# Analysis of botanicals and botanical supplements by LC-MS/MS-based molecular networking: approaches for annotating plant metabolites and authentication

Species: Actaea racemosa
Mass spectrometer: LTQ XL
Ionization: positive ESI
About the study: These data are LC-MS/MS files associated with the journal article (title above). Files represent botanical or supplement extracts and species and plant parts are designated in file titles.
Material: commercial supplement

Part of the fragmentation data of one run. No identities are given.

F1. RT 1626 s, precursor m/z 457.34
mz,intensity
188.95,5
288.21,4
301.23,38
313.17,41
329.31,4
389.06,3
424.34,9
425.40,100
426.35,7

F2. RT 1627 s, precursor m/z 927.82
mz,intensity
335.44,24
615.75,23
629.66,59
630.79,16
671.68,100
672.66,13
705.37,5
796.14,7
866.02,8
867.01,11
867.95,23
868.94,12
869.92,15
883.35,5
895.50,14
908.88,8
909.98,19
927.49,7

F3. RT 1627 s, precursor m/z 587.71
mz,intensity
360.93,43
380.48,26
426.19,18
437.34,26
451.21,100
484.38,30
499.21,30
519.38,20
524.04,19
529.50,40
530.49,28
541.89,27
542.59,20
555.16,47
555.97,59
557.75,27
578.54,20
587.67,58

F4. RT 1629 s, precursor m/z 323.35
mz,intensity
190.23,6
217.21,5
221.35,6
235.03,13
239.00,5
249.24,10
254.89,6
261.17,6
262.43,13
263.26,20
265.17,22
267.17,18
268.24,7
277.15,8
279.22,15
291.19,100
305.20,42
308.97,5

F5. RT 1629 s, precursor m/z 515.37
mz,intensity
311.23,11
329.18,24
378.88,13
385.37,14
387.27,13
399.42,21
401.26,100
413.42,29
427.25,15
440.99,10
446.67,20
454.68,10
455.45,19
457.45,12
458.15,11
483.42,17
497.58,15
515.34,29

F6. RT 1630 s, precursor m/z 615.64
mz,intensity
179.05,76
179.99,12
194.90,23
263.03,14
271.29,9
279.17,13
363.25,73
364.30,6
415.39,5
478.71,6
531.48,100
532.46,34
547.10,11
558.22,5
583.47,16
597.38,38
598.56,19
615.47,9

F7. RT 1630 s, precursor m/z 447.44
mz,intensity
140.81,12
195.06,6
242.87,14
279.19,27
289.03,20
310.93,11
344.35,7
363.32,100
364.24,14
378.87,34
380.12,7
387.51,11
389.42,24
415.40,22
429.08,12
430.77,19
431.44,7
447.51,8

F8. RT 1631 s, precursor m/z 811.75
mz,intensity
685.85,4
691.47,6
711.74,3
751.47,100
752.52,41
753.77,26
764.83,3
766.02,3
793.65,27
794.65,5
811.91,4

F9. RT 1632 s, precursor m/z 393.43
mz,intensity
205.22,4
289.25,3
290.33,14
291.30,8
309.14,3
315.17,3
316.46,4
323.30,10
325.29,26
333.06,11
335.40,33
349.04,7
361.35,15
362.23,4
365.82,4
375.31,20
376.30,6
393.28,100

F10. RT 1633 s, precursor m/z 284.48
mz,intensity
87.97,5
185.90,7
210.11,4
211.09,6
213.40,5
214.39,4
226.13,8
237.70,4
240.14,4
240.80,7
251.09,8
252.20,25
256.26,15
257.27,4
266.31,40
267.30,8
268.13,4
284.40,100

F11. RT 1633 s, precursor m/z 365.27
mz,intensity
185.13,88
203.04,100
233.22,7
243.01,16
250.98,7
262.30,47
263.13,8
265.35,8
277.19,7
297.14,11
303.29,8
305.17,24
307.27,56
319.46,7
328.42,9
333.32,56
347.22,47
356.45,7

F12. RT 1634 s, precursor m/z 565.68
mz,intensity
281.32,100
282.34,39
299.28,18
309.38,99
310.40,44
327.39,28
547.63,10

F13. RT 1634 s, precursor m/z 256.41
mz,intensity
87.99,100
96.92,9
101.97,84
106.95,9
116.00,36
130.01,24
144.06,24
158.24,19
172.02,23
186.23,23
200.22,11
213.19,8
214.11,10
223.94,7
228.16,7
238.00,21
238.93,6
256.41,23

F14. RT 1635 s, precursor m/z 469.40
mz,intensity
170.91,6
181.07,7
230.28,3
329.17,100
433.47,5
436.36,6
437.43,23
451.39,25

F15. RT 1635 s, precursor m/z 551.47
mz,intensity
298.43,18
299.45,4
491.39,100
492.42,14
551.76,4

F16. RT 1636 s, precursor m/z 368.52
mz,intensity
207.08,3
255.10,3
283.22,3
293.26,3
294.20,7
300.05,6
301.18,29
308.92,5
310.31,9
311.34,3
324.44,4
326.96,12
333.21,4
336.11,7
337.24,85
350.26,6
351.22,8
368.50,100

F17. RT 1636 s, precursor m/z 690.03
mz,intensity
311.34,54
312.27,16
325.92,40
333.43,37
527.23,16
531.42,22
553.46,17
608.06,19
621.06,27
629.27,22
643.79,21
654.48,24
657.43,30
658.60,34
659.71,42
666.41,21
671.82,100
672.58,37

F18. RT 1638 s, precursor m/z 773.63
mz,intensity
517.33,24
637.56,27
684.89,21
685.79,23
699.81,18
704.78,28
712.72,56
713.70,100
714.71,89
715.77,22
727.18,27
737.29,18
740.56,28
741.64,58
754.70,81
755.64,34
756.28,38
773.61,93

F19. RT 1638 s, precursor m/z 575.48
mz,intensity
255.28,8
283.25,72
284.33,10
311.53,5
338.35,7
348.05,5
434.53,7
439.21,9
487.51,6
510.34,6
515.58,5
517.46,26
543.64,10
544.62,7
556.81,9
557.45,29
558.39,14
575.58,100

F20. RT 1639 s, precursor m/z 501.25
mz,intensity
241.18,32
311.46,25
329.26,47
399.29,46
412.34,32
425.27,100
426.32,88
427.39,26
429.09,21
439.37,24
441.39,24
443.48,65
455.41,59
468.82,26
469.51,57
482.26,20
483.34,73
501.42,66

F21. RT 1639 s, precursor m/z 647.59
mz,intensity
332.99,22
341.35,49
363.40,57
473.23,25
519.04,24
561.54,46
579.36,100
586.98,45
589.52,40
601.80,26
608.59,40
610.32,27
614.74,39
615.44,58
628.80,21
629.59,35
630.96,21
647.61,80

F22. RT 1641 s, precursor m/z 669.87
mz,intensity
283.38,32
284.26,33
311.40,24
411.39,15
465.30,38
507.90,15
533.22,33
601.15,100
602.28,28
609.39,62
611.61,14
637.56,69
638.55,21
639.66,19
640.34,37
651.44,36
661.49,22
669.61,90

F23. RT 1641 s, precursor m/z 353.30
mz,intensity
119.17,9
185.05,11
209.02,8
216.85,63
226.94,43
237.17,9
239.25,8
262.09,32
265.11,27
281.18,16
285.30,15
293.19,12
295.06,37
303.09,7
309.74,7
321.20,100
335.22,25
353.23,91

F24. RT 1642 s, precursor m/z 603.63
mz,intensity
178.96,37
179.91,47
248.94,29
279.53,21
324.62,25
363.84,22
453.39,30
515.59,20
535.03,46
539.01,21
545.62,37
565.72,27
566.81,34
571.45,100
574.17,32
585.57,42
590.05,24
603.68,97

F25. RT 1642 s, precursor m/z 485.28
mz,intensity
170.96,15
189.08,6
195.17,10
197.09,27
327.19,51
328.46,9
329.14,100
330.10,7
343.19,9
344.41,13
345.27,75
353.14,9
425.52,8
427.49,5
452.48,11
453.39,30
466.13,7
467.43,31

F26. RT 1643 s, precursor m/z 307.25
mz,intensity
110.12,6
140.70,14
148.93,100
162.90,8
166.95,36
214.26,9
223.06,14
225.27,6
247.12,6
249.08,19
260.93,6
270.31,7
275.23,40
277.00,7
279.26,8
287.24,6
289.13,44
307.36,9

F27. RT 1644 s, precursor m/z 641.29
mz,intensity
283.34,74
312.83,18
388.45,90
405.25,25
437.20,52
505.10,71
555.57,22
557.17,18
566.68,33
572.94,100
578.93,19
595.06,23
598.06,29
608.40,35
609.55,51
622.40,19
625.71,18
641.51,63

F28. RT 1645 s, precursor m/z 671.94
mz,intensity
207.54,9
282.25,8
314.69,21
402.17,9
535.12,28
543.60,14
603.06,20
604.00,11
612.94,26
613.68,12
614.88,22
639.68,100
640.57,18
648.96,12
650.11,12
653.77,29
656.73,41
657.43,16

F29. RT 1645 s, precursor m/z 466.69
mz,intensity
240.31,16
329.66,34
331.30,21
349.23,12
363.32,13
378.39,9
379.54,14
398.20,88
399.25,21
400.24,11
406.85,18
409.53,14
418.88,9
434.35,33
435.34,100
448.44,18
449.42,25
450.95,15

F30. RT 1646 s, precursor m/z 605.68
mz,intensity
294.55,14
349.20,10
377.34,17
405.39,9
411.39,10
448.82,12
495.59,27
517.64,50
523.46,11
531.54,16
536.56,10
545.50,12
547.50,10
573.07,24
573.77,8
587.61,17
599.67,14
605.56,100

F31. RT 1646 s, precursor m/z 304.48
mz,intensity
90.97,15
212.17,100
213.21,7
233.08,7
236.75,15
238.00,3
245.19,5
246.11,3
247.18,3
259.79,9
261.09,5
271.99,20
273.03,7
276.96,5
286.23,8
295.49,6
304.35,6

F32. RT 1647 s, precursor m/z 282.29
mz,intensity
94.93,8
97.02,8
111.06,5
121.01,6
123.00,6
134.90,7
149.02,11
163.02,10
177.04,8
191.19,10
198.19,7
212.21,6
247.19,89
263.32,6
264.22,7
265.19,100
270.63,5
282.39,23

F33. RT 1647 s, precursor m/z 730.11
mz,intensity
367.25,11
473.34,19
643.81,10
655.66,11
656.58,11
661.45,14
669.71,100
670.67,15
671.74,38
672.76,14
685.81,17
697.74,47
698.91,15
701.45,11
708.88,12
711.76,64
713.56,13
720.63,24

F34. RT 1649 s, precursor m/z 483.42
mz,intensity
167.05,15
170.83,11
195.08,52
199.08,7
285.44,8
329.19,100
330.32,18
343.29,69
411.30,8
414.95,22
423.38,9
450.18,10
451.39,67
452.58,10
465.27,62
466.27,14
473.91,8
483.44,17

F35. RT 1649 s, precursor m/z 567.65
mz,intensity
281.33,60
282.32,96
283.28,27
299.26,12
300.28,15
309.32,58
310.39,100
311.43,31
312.40,4
327.31,11
328.31,16
430.91,4
548.54,12
549.68,3

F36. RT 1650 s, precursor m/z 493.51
mz,intensity
251.27,14
268.68,13
270.37,25
327.37,100
349.34,39
377.45,12
395.48,46
405.75,30
425.09,54
435.30,19
457.40,13
460.54,35
461.40,81
462.38,45
474.56,26
475.50,50
478.28,14
493.65,13

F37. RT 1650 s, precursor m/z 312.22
mz,intensity
101.85,31
151.05,23
158.04,25
168.14,52
173.14,41
176.06,32
178.90,23
185.06,46
211.10,32
240.16,32
244.08,62
253.24,45
270.81,30
279.16,100
280.18,81
293.32,40
294.21,51
312.35,53

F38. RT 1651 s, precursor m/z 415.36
mz,intensity
171.94,100
173.04,8
243.17,6
244.05,4
282.36,20
300.00,42
301.06,8
302.18,10
327.07,5
355.04,5
378.41,3
383.23,6
396.48,19
397.40,4
398.39,3
405.54,4

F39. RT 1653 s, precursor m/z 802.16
mz,intensity
517.47,13
545.46,11
649.33,11
683.98,11
699.28,13
702.12,23
727.89,27
729.67,15
741.71,52
743.71,35
759.70,16
765.85,13
769.82,35
771.15,13
783.63,100
784.54,21
793.43,16
801.78,22

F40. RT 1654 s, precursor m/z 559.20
mz,intensity
283.28,26
355.24,15
371.72,27
391.31,19
423.04,100
430.84,24
454.17,17
463.31,14
471.59,24
491.16,31
501.48,38
523.37,49
526.07,15
527.52,40
529.21,16
540.50,23
541.71,45
549.75,24

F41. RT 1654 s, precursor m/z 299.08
mz,intensity
109.02,4
157.97,11
186.22,24
187.21,4
211.13,6
225.06,4
231.02,8
243.07,4
266.30,14
267.20,22
268.28,22
269.17,8
271.17,9
278.69,4
280.30,26
281.52,28
282.28,100
283.12,10

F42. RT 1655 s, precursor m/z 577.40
mz,intensity
209.23,31
298.67,30
299.38,50
301.32,26
373.17,32
405.57,48
441.18,39
477.14,32
489.48,24
491.21,67
499.57,27
509.07,78
517.14,60
519.44,35
545.58,51
558.70,46
561.48,100
577.76,53

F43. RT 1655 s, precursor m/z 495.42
mz,intensity
270.33,96
271.29,42
328.36,37
349.13,15
350.31,21
423.48,11
427.15,50
427.83,17
435.32,18
437.37,50
439.17,23
457.24,11
463.41,55
476.33,15
477.36,23
479.09,10
486.04,15
495.45,100

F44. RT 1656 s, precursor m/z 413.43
mz,intensity
171.02,11
189.00,7
231.28,4
253.12,4
267.35,5
286.99,6
301.18,100
302.21,8
320.47,3
329.25,8
338.51,3
345.04,9
345.65,3
380.48,14
381.32,31
395.43,8
404.26,4
413.43,11

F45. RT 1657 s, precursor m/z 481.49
mz,intensity
413.09,14
421.50,3
449.32,100
450.40,3
463.55,6
481.33,59

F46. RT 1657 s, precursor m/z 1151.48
mz,intensity
459.61,44
712.66,38
886.35,87
909.24,40
975.68,39
1012.47,44
1014.90,38
1038.82,61
1049.16,39
1079.27,37
1082.56,39
1089.03,48
1093.36,42
1094.11,79
1108.16,48
1133.21,51
1134.22,100
1139.77,51

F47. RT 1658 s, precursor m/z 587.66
mz,intensity
210.53,3
216.94,4
265.49,4
303.64,20
347.73,3
368.53,9
389.16,15
443.55,5
451.41,21
454.49,8
489.93,3
519.80,11
540.07,3
541.49,5
554.21,6
555.38,10
569.53,5
587.80,100

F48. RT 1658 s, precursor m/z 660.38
mz,intensity
354.55,40
405.43,59
485.46,42
513.64,46
560.79,34
591.46,76
597.53,37
601.60,78
617.63,36
625.60,39
627.56,68
628.57,46
629.81,50
641.36,32
642.28,89
643.61,100
645.02,31
645.75,40

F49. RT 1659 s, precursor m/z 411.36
mz,intensity
172.07,7
241.10,13
243.44,9
275.25,10
323.30,12
328.44,8
329.28,9
343.15,82
344.13,8
351.52,8
352.43,10
361.38,10
375.54,7
378.21,16
379.22,100
382.59,9
392.43,9
393.36,24

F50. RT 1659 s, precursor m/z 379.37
mz,intensity
191.27,9
233.16,10
242.89,100
245.28,25
281.18,9
291.14,15
292.14,12
299.38,9
310.98,59
319.15,26
321.18,52
333.38,13
335.58,14
337.23,9
347.26,95
349.70,18
361.18,30
367.61,23

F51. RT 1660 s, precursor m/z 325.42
mz,intensity
184.22,15
186.06,57
197.18,17
221.19,23
237.15,22
252.80,20
265.12,19
267.19,32
275.41,12
278.21,13
279.04,14
280.04,25
282.58,12
289.30,37
293.21,100
307.22,85
308.28,22
325.16,26

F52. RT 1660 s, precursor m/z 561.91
mz,intensity
251.21,7
281.16,8
349.32,8
359.16,7
397.20,10
406.56,10
425.17,18
435.18,7
471.32,7
478.31,7
493.07,29
494.23,9
504.28,9
529.50,100
530.57,9
544.50,13
545.58,14
546.89,36

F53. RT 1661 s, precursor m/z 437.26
mz,intensity
279.21,4
287.37,4
301.32,28
349.30,4
369.18,100
377.24,6
379.33,6
396.50,4
404.45,5
405.29,13
406.14,6
418.36,3
419.35,4
437.40,53

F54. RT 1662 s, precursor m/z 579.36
mz,intensity
238.24,43
313.43,34
353.31,36
371.78,67
379.58,29
433.30,40
443.24,49
479.54,29
493.36,37
510.97,47
521.11,52
532.59,32
546.64,45
547.60,60
561.31,100
562.54,99
563.52,46
573.92,33

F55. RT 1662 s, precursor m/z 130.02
mz,intensity
56.94,9
73.93,50
87.78,3
97.94,4
99.89,100
101.77,8
130.07,62

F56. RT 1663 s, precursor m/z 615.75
mz,intensity
177.01,14
179.04,79
180.06,10
194.94,22
263.02,20
279.19,46
280.20,5
311.48,5
363.26,100
364.38,22
443.78,6
447.30,6
479.41,14
531.47,90
532.56,52
547.26,22
583.47,12
597.12,10

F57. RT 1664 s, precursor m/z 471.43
mz,intensity
135.00,11
189.07,15
219.20,11
329.28,64
330.27,100
331.13,26
345.19,16
374.77,13
383.55,7
387.43,44
403.19,26
405.00,12
410.55,17
411.45,9
438.41,10
439.38,41
453.53,9
471.35,28

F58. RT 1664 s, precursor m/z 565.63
mz,intensity
281.38,99
282.30,36
299.32,18
309.36,100
310.36,38
327.39,25
547.59,11

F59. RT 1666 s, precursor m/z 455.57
mz,intensity
166.85,4
239.28,6
271.88,4
297.35,4
315.26,16
325.22,7
327.42,7
329.22,32
337.28,4
367.15,5
380.61,7
387.18,9
395.38,10
397.38,4
423.47,100
424.33,11
437.14,8
438.69,10

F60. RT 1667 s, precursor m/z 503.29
mz,intensity
280.97,48
397.25,17
399.38,40
400.45,44
401.46,18
412.06,20
414.36,59
415.39,49
428.42,71
430.77,18
435.19,45
442.29,48
445.62,21
459.51,17
470.44,41
471.56,93
484.43,67
485.46,100
